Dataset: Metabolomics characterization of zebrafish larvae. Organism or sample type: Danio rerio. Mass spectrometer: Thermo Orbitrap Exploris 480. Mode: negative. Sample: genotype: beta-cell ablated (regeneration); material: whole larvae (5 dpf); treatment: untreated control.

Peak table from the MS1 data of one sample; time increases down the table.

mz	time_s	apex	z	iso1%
257.091	461	9.1e4	-	-
487.178	461	5.7e4	-	-
408.206	462	1.1e5	-	-
128.035	462	5.9e5	1	6
109.041	462	3.3e5	1	11
438.105	462	3.0e5	-	-
313.113	462	2.6e5	-	-
146.060	462	2.6e5	1	9
250.050	462	1.4e5	-	-
373.209	462	1.0e5	-	-
323.078	462	9.4e4	-	-
301.117	462	8.0e4	-	-
213.049	462	8.0e4	-	-
298.142	462	7.8e4	-	-
97.041	462	6.2e4	-	-
101.072	462	5.6e4	-	-
280.036	463	6.3e5	1	7
151.069	463	2.2e5	-	-
265.021	463	2.0e5	-	-
125.036	463	2.0e5	-	-
312.026	463	1.9e5	-	-
134.062	463	1.3e5	-	-
329.087	463	1.2e5	-	-
403.195	463	9.7e4	-	-
220.062	463	9.5e4	-	-
229.060	463	6.7e4	-	-
96.976	463	5.9e4	-	-
426.104	463	5.7e4	-	-
182.059	464	6.9e4	-	-
211.109	465	6.3e4	-	-
88.988	465	6.4e5	-	-
255.139	465	1.1e5	-	-
145.008	465	9.3e4	-	-
838.348	465	8.4e4	-	-
383.115	465	6.9e4	-	-
378.013	465	6.0e4	-	-
287.101	466	2.5e5	-	-
202.012	466	2.5e5	-	-
265.056	466	2.3e5	-	-
275.094	466	1.0e5	-	-
272.087	466	7.3e4	-	-
256.130	466	7.0e4	-	-
648.268	467	3.3e5	1	10
108.042	467	1.3e5	-	-
161.057	467	1.1e5	-	-
677.777	467	1.0e5	2	106
671.271	467	8.7e4	-	-
191.031	467	6.9e4	-	-
174.088	467	6.6e5	1	5
137.054	467	2.3e5	-	-
120.032	467	2.3e5	-	-
647.767	467	2.0e5	1	17
272.065	467	1.2e5	-	-
113.036	467	1.1e5	-	-
647.265	467	9.7e4	-	-
639.262	467	7.5e4	-	-
314.113	467	6.8e4	-	-
276.098	468	5.5e5	-	-
229.023	468	2.6e5	-	-
374.075	468	1.5e5	-	-
387.200	468	5.6e4	-	-
111.009	469	2.6e5	-	-
342.120	469	2.0e5	1	25
196.895	469	1.7e5	-	-
114.020	469	7.1e4	-	-
384.099	469	1.9e5	1	17
222.062	469	1.9e5	-	-
239.077	469	1.4e5	-	-
761.813	471	2.2e5	1	23
761.312	471	1.2e5	-	-
188.068	471	9.3e4	-	-
722.798	471	8.1e4	2	131
760.810	471	7.2e4	-	-
191.031	471	6.8e4	-	-
731.301	471	5.6e5	-	-
762.315	471	3.4e5	1	11
755.307	471	3.2e5	1	12
730.800	471	2.8e5	-	-
780.791	471	2.1e5	2	127
754.806	471	1.6e5	1	19
753.806	471	8.2e4	2	96
81.368	471	6.8e4	-	-
730.298	472	1.7e5	-	-
729.796	472	8.2e4	-	-
779.788	472	5.9e4	2	133
94.981	473	1.0e5	-	-
401.130	474	3.3e5	1	17
439.086	474	3.0e5	1	15
845.348	474	2.1e5	-	-
387.114	474	1.6e5	1	16
837.841	474	1.4e5	2	123
863.824	474	1.3e5	-	-
384.115	474	1.3e5	-	-
265.075	474	9.9e4	-	-
837.340	474	8.0e4	-	-
176.944	474	5.7e4	-	-
814.334	475	5.0e5	-	-
864.828	475	4.7e5	2	138
845.850	475	4.4e5	2	142
838.842	475	3.1e5	2	157
813.833	475	2.7e5	-	-
864.326	475	2.2e5	-	-
341.109	475	2.0e5	-	-
120.032	475	1.8e5	-	-
161.046	475	1.6e5	-	-
90.706	475	1.6e5	-	-
806.834	475	1.4e5	2	101
813.330	475	1.3e5	-	-
174.954	475	1.3e5	-	-
96.976	475	1.2e5	-	-
176.949	475	1.2e5	-	-
90.650	475	1.1e5	-	-
888.296	475	9.8e4	3	87
863.323	475	7.3e4	-	-
812.829	475	6.4e4	-	-
867.861	475	5.7e4	2	92
156.997	476	2.0e5	-	-
179.038	476	1.7e5	-	-
116.929	476	1.6e5	-	-
75.009	476	9.8e4	-	-
140.986	476	2.4e5	-	-
761.757	476	1.5e5	2	68
99.009	476	5.7e4	-	-
357.178	477	1.6e5	1	13
711.233	477	8.9e4	2	60
179.056	478	5.6e5	1	7
239.077	478	5.0e5	1	9
222.062	478	4.9e5	1	8
353.149	478	1.8e5	-	-
451.126	478	1.7e5	-	-
413.170	478	1.6e5	-	-
302.147	478	1.2e5	-	-
318.169	478	7.8e4	-	-
399.155	478	7.7e4	-	-
229.093	478	6.1e4	-	-
898.872	478	3.5e5	2	173
898.370	478	1.8e5	-	-
277.033	478	6.9e4	-	-
274.141	479	4.4e5	1	12
120.032	479	2.0e5	-	-
88.004	480	2.0e5	-	-
288.169	480	1.6e5	-	-
365.051	481	7.7e4	-	-
252.988	481	5.8e4	-	-
288.131	482	2.4e5	1	13
842.784	482	6.0e4	1	40
88.988	483	1.6e5	-	-
252.039	483	1.4e5	-	-
286.189	483	1.3e5	1	16
485.161	483	1.1e5	-	-
96.976	483	9.2e4	-	-
88.004	485	1.8e5	-	-
120.032	485	1.6e5	-	-
88.004	487	1.7e5	-	-
266.088	487	7.4e4	-	-
228.144	487	5.8e4	-	-
239.115	488	7.1e4	-	-
112.986	489	2.0e5	-	-
208.119	489	8.2e4	-	-
205.119	489	7.5e4	-	-
156.001	489	6.4e4	-	-
270.003	489	5.8e4	-	-
222.135	490	1.8e5	1	12
94.981	490	1.2e5	-	-
244.093	492	3.5e5	-	-
124.002	492	2.5e5	-	-
267.079	492	1.0e5	-	-
235.076	492	9.0e4	-	-
243.090	492	6.0e4	-	-
182.085	492	5.9e4	-	-
88.004	493	1.8e5	-	-
243.042	493	1.7e5	-	-
319.037	493	1.2e5	-	-
83.025	493	1.2e5	-	-
247.093	493	7.6e4	-	-
343.074	493	6.7e4	-	-
196.099	493	6.3e4	-	-
197.102	494	3.6e5	-	-
296.083	494	1.2e5	-	-
337.001	494	6.1e4	-	-
195.051	496	4.4e5	1	8
120.032	496	2.0e5	-	-
258.182	496	1.9e5	1	12
220.088	496	1.9e5	-	-
272.173	496	8.2e4	-	-
119.035	497	2.7e5	1	4
116.929	497	2.5e5	-	-
124.002	498	2.6e5	1	6
89.024	498	1.3e5	-	-
195.906	500	1.4e5	-	-
689.295	500	7.8e4	-	-
208.935	500	6.7e4	-	-
260.136	500	6.4e4	-	-
196.902	500	6.0e4	-	-
103.015	502	1.3e5	-	-
85.005	504	4.7e5	-	-
164.957	504	6.0e4	-	-
93.009	506	2.1e5	1	5
88.004	506	1.7e5	-	-
103.015	506	1.6e5	-	-
124.002	507	3.0e5	-	-
178.973	507	1.3e5	-	-
244.167	507	6.8e4	-	-
126.965	508	2.4e5	-	-
87.009	508	8.8e4	-	-
119.035	509	2.8e5	-	-
274.152	509	1.0e5	-	-
124.002	511	3.1e5	-	-
120.032	513	1.7e5	-	-
120.032	515	1.6e5	-	-
116.929	516	2.8e5	-	-
78.959	516	1.2e5	-	-
680.290	517	9.9e4	-	-
246.146	517	1.0e5	-	-
679.788	517	5.9e4	-	-
127.001	519	3.8e5	-	-
112.986	519	2.3e5	-	-
89.024	519	1.2e5	-	-
93.009	520	1.9e5	-	-
763.824	520	7.4e4	1	23
764.326	520	1.3e5	-	-
85.004	522	6.1e5	-	-
124.002	524	2.8e5	-	-
112.986	524	2.0e5	-	-
88.004	524	1.6e5	-	-
75.009	524	1.5e5	-	-
98.025	524	1.2e5	-	-
89.024	524	1.2e5	-	-
106.041	524	6.9e4	-	-
232.130	525	5.8e4	-	-
120.032	526	1.8e5	-	-
116.929	528	2.8e5	-	-
112.986	529	2.1e5	-	-
94.981	529	1.0e5	-	-
238.870	529	7.5e4	-	-
119.035	530	2.2e5	-	-
240.871	530	1.1e5	-	-
166.984	530	7.3e4	-	-
85.005	531	5.6e5	-	-
159.894	531	7.6e4	-	-
99.006	531	6.2e4	-	-
237.871	534	6.6e4	-	-
116.929	535	3.2e5	-	-
112.986	535	1.8e5	-	-
160.893	535	7.3e4	-	-
156.895	535	6.1e4	-	-
172.958	536	4.7e5	-	-
272.883	536	1.5e5	-	-
236.953	536	1.2e5	-	-
232.979	536	1.1e5	-	-
196.994	536	1.0e5	-	-
234.872	536	8.5e4	-	-
232.925	536	8.2e4	-	-
154.947	536	6.9e4	-	-
173.958	536	6.2e4	-	-
93.009	537	1.4e5	-	-
85.004	538	5.5e5	-	-
89.024	538	1.2e5	-	-
109.986	538	7.5e4	-	-
216.135	539	7.3e4	-	-
112.986	540	2.5e5	-	-
93.009	541	2.1e5	-	-
75.009	541	1.4e5	-	-
134.047	542	8.3e4	-	-
180.931	543	7.3e4	-	-
194.947	545	3.7e5	-	-
428.857	545	1.8e5	-	-
492.873	545	1.8e5	-	-
158.970	545	1.6e5	-	-
114.980	545	1.5e5	-	-
423.887	545	1.1e5	-	-
409.915	545	9.4e4	-	-
212.957	545	8.7e4	-	-
294.903	545	8.4e4	-	-
298.994	545	7.2e4	-	-
96.009	545	6.9e4	-	-
392.880	545	5.7e4	-	-
201.017	546	5.3e5	-	-
85.004	546	5.1e5	-	-
296.919	546	1.7e5	-	-
538.880	546	1.6e5	-	-
452.901	546	1.5e5	-	-
672.795	546	1.3e5	1	32
187.002	546	1.2e5	-	-
292.924	546	1.1e5	-	-
604.829	546	9.5e4	-	-
380.880	546	8.2e4	-	-
454.899	546	7.1e4	-	-
122.960	547	4.1e5	-	-
424.889	547	3.5e5	-	-
226.936	547	2.8e5	-	-
522.866	547	2.6e5	1	21
716.821	547	2.1e5	-	-
310.898	547	2.0e5	-	-
408.875	547	1.8e5	-	-
88.004	547	1.6e5	-	-
421.889	547	1.5e5	-	-
257.969	547	1.5e5	-	-
506.852	547	1.3e5	-	-
126.955	547	1.2e5	-	-
352.967	547	1.1e5	-	-
145.969	547	1.1e5	-	-
325.908	547	9.4e4	-	-
534.924	547	9.2e4	-	-
405.875	547	8.6e4	-	-
390.901	547	7.4e4	-	-
160.993	547	7.2e4	-	-
816.796	547	7.0e4	-	-
536.859	547	6.5e4	-	-
256.948	547	5.7e4	-	-
730.837	548	6.3e5	-	-
85.004	548	5.5e5	-	-
533.882	548	3.0e5	-	-
633.862	548	2.9e5	-	-
83.025	548	2.8e5	-	-
825.816	548	2.1e5	-	-
786.786	548	1.5e5	-	-
829.814	548	1.3e5	-	-
827.813	548	1.2e5	-	-
604.865	548	1.0e5	-	-
728.879	548	8.4e4	-	-
86.025	548	6.7e4	-	-
321.914	549	6.1e5	-	-
237.953	549	5.5e5	-	-
535.885	549	4.5e5	-	-
419.891	549	4.3e5	-	-
618.844	549	4.2e5	-	-
355.946	549	4.1e5	-	-
120.032	549	3.1e5	-	-
620.843	549	2.1e5	-	-
339.923	549	2.1e5	-	-
537.884	549	1.6e5	-	-
713.822	549	1.4e5	-	-
93.021	549	1.4e5	-	-
80.002	549	1.2e5	-	-
519.866	549	1.2e5	-	-
239.951	549	9.5e4	-	-
868.749	549	8.6e4	-	-
127.958	549	8.2e4	-	-
396.894	549	7.7e4	-	-
630.865	549	6.4e4	-	-
503.853	549	6.3e4	-	-
132.947	549	6.0e4	-	-
143.978	549	5.3e5	-	-
156.983	549	5.2e5	-	-
157.004	549	1.6e5	-	-
157.008	549	7.0e4	-	-
142.968	550	8.3e4	-	-
129.955	551	3.0e5	-	-
130.958	551	1.4e5	-	-
156.997	551	6.2e5	-	-
434.948	551	5.8e5	1	12
629.860	551	5.5e5	-	-
454.918	551	5.5e5	-	-
437.909	551	5.3e5	-	-
339.934	551	5.0e5	-	-
552.897	551	4.5e5	-	-
732.837	551	4.1e5	1	18
356.940	551	4.1e5	-	-
650.876	551	3.4e5	-	-
828.814	551	3.4e5	-	-
631.859	551	2.8e5	-	-
157.002	551	2.7e5	-	-
830.813	551	2.3e5	-	-
410.909	551	2.3e5	-	-
615.844	551	2.1e5	-	-
731.839	551	2.0e5	-	-
330.880	551	1.9e5	-	-
508.886	551	1.8e5	-	-
688.810	551	1.6e5	-	-
71.876	551	1.5e5	-	-
241.948	551	1.4e5	-	-
323.912	551	1.4e5	-	-
156.941	551	1.3e5	-	-
718.820	551	1.3e5	-	-
532.886	551	1.1e5	-	-
117.046	551	1.1e5	-	-
318.914	551	1.1e5	-	-
142.982	551	1.1e5	-	-
813.798	551	1.1e5	-	-
674.794	551	1.1e5	-	-
166.987	551	1.0e5	-	-
252.039	551	9.9e4	-	-
574.818	551	9.7e4	-	-
811.797	551	9.6e4	-	-
606.863	551	9.3e4	-	-
617.843	551	9.3e4	-	-
396.971	551	8.9e4	-	-
526.833	551	8.8e4	-	-
772.771	551	8.4e4	-	-
145.969	551	8.2e4	-	-
97.978	551	7.9e4	-	-
307.898	551	7.6e4	-	-
203.015	551	7.5e4	-	-
478.857	551	7.5e4	-	-
223.937	551	7.3e4	-	-
422.930	551	6.8e4	-	-
584.865	551	6.5e4	-	-
715.820	551	6.4e4	-	-
354.931	551	6.3e4	-	-
